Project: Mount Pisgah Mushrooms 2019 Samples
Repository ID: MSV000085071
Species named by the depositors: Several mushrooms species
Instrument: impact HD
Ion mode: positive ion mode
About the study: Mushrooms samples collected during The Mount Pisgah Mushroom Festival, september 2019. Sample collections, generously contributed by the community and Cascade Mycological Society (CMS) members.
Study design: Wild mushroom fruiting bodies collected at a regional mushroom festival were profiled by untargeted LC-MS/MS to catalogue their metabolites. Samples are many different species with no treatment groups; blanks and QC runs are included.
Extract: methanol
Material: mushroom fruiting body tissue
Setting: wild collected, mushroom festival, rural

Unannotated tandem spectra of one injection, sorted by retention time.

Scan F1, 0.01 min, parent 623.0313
125.9650[43] / 289.9317[54] / 331.9434[93] / 351.9492[85] / 393.9621[191] / 395.9569[42] / 413.9708[121] / 415.9659[148] / 455.9816[152] / 457.9759[56] / 475.9883[163] / 477.9840[306] / 478.9875[46] / 540.0038[954] / 541.0039[95] / 558.0150[274] / 623.0305[1000]

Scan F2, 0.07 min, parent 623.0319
291.9256[44] / 331.9410[86] / 351.9500[52] / 393.9616[151] / 413.9698[109] / 415.9647[136] / 455.9822[164] / 457.9780[54] / 475.9889[200] / 477.9846[328] / 540.0041[864] / 541.0074[89] / 558.0139[285] / 559.0184[43] / 623.0317[1000]

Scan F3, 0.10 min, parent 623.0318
289.9305[53] / 331.9427[97] / 333.9388[38] / 351.9493[62] / 393.9619[173] / 413.9706[101] / 415.9671[116] / 455.9845[137] / 457.9774[45] / 475.9879[168] / 477.9848[335] / 540.0035[918] / 541.0096[79] / 558.0138[240] / 623.0314[1000]

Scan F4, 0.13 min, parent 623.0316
289.9310[47] / 290.9137[39] / 331.9430[70] / 351.9510[74] / 393.9628[138] / 413.9694[101] / 415.9662[100] / 455.9818[155] / 457.9794[48] / 475.9890[178] / 477.9836[317] / 478.9846[43] / 540.0036[849] / 541.0076[84] / 558.0165[248] / 623.0314[1000]

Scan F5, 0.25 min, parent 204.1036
84.0502[152] / 102.9151[85] / 120.9264[314] / 122.9246[78] / 130.9243[137] / 138.9392[651] / 139.9405[83] / 139.9830[42] / 140.9395[56] / 143.9445[121] / 145.9458[43] / 148.9356[358] / 149.9362[53] / 150.9346[76] / 156.9515[1000] / 157.9536[192] / 158.9521[93] / 160.9102[64] / 161.9578[217] / 165.9588[124] / 166.9557[78] / 174.9636[722] / 175.9664[100] / 176.9634[63] / 179.9684[180] / 180.9711[112] / 196.9324[43] / 197.9835[156]

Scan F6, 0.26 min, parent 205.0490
84.0489[170] / 84.8811[87] / 84.9970[67] / 86.9667[46] / 89.9964[45] / 94.9688[41] / 96.0475[43] / 102.9790[46] / 112.9775[41] / 118.9921[64] / 120.9273[52] / 130.9936[89] / 138.9393[128] / 142.9943[182] / 145.0073[42] / 148.9354[167] / 156.9509[305] / 157.9552[45] / 158.9506[62] / 161.0065[60] / 162.0060[54] / 174.9655[234] / 176.9644[67] / 203.0302[41] / 205.0499[1000]

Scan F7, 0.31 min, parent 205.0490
68.0182[20] / 70.0326[134] / 71.0280[27] / 72.0484[20] / 82.0332[23] / 84.0497[92] / 84.9977[1000] / 86.0017[58] / 86.8766[21] / 87.0143[30] / 96.0134[22] / 99.0228[30] / 99.0638[21] / 100.9793[25] / 100.9941[23] / 110.0429[25] / 126.0304[20] / 128.0445[37] / 129.0546[32] / 138.0301[30] / 141.0751[20] / 144.0795[108] / 145.0255[83] / 151.0284[21] / 158.1029[60] / 161.0070[26] / 203.1271[33] / 205.0486[534]

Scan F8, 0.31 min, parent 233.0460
72.0483[174] / 84.0135[73] / 84.0498[163] / 84.8806[43] / 85.0532[72] / 86.0316[41] / 86.0648[34] / 87.0121[70] / 110.0411[51] / 114.0283[37] / 114.0657[47] / 115.0577[42] / 116.0414[87] / 118.0586[117] / 120.0415[42] / 124.0483[49] / 138.0310[38] / 144.0782[47] / 170.0200[34] / 200.0749[46] / 233.0459[1000]

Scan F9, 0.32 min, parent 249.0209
70.0327[61] / 72.0475[115] / 74.0273[42] / 84.0141[100] / 84.0508[134] / 86.0660[33] / 98.0296[37] / 100.9787[36] / 102.0274[53] / 110.0429[44] / 112.0206[28] / 112.0464[42] / 117.0750[62] / 119.0066[37] / 128.9794[29] / 130.0240[150] / 130.0611[30] / 131.0273[48] / 136.0368[1000] / 140.0469[31] / 147.0543[52] / 148.0360[34] / 149.9950[29] / 157.0124[44] / 168.0815[63] / 175.0991[30] / 186.0913[120] / 214.0873[46]

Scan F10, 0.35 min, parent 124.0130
78.0019[583] / 79.0086[89] / 80.0184[758] / 81.0203[86] / 84.0534[16] / 96.0150[333] / 106.0010[32] / 124.0132[1000]

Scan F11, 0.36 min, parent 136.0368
64.9809[23] / 66.9965[18] / 82.0097[25] / 91.0245[36] / 91.9945[194] / 92.9979[17] / 94.0103[73] / 95.0162[11] / 109.0236[54] / 110.0075[85] / 110.0452[11] / 119.0085[1000] / 120.0113[71] / 136.0370[475]

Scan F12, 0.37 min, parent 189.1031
70.0323[479] / 71.0342[44] / 72.0486[1000] / 73.0525[44] / 84.0127[95] / 84.0502[317] / 85.0545[29] / 86.0654[76] / 87.0153[28] / 98.0309[31] / 98.0691[36] / 110.0440[70] / 112.0494[30] / 116.0434[477] / 117.0186[61] / 118.0594[73] / 128.0446[85] / 130.0607[60] / 136.0359[41] / 138.0309[27] / 142.0630[32] / 143.0952[28] / 144.0806[44] / 144.1161[27] / 144.9123[28] / 145.0156[99] / 158.0693[27] / 172.0892[26]
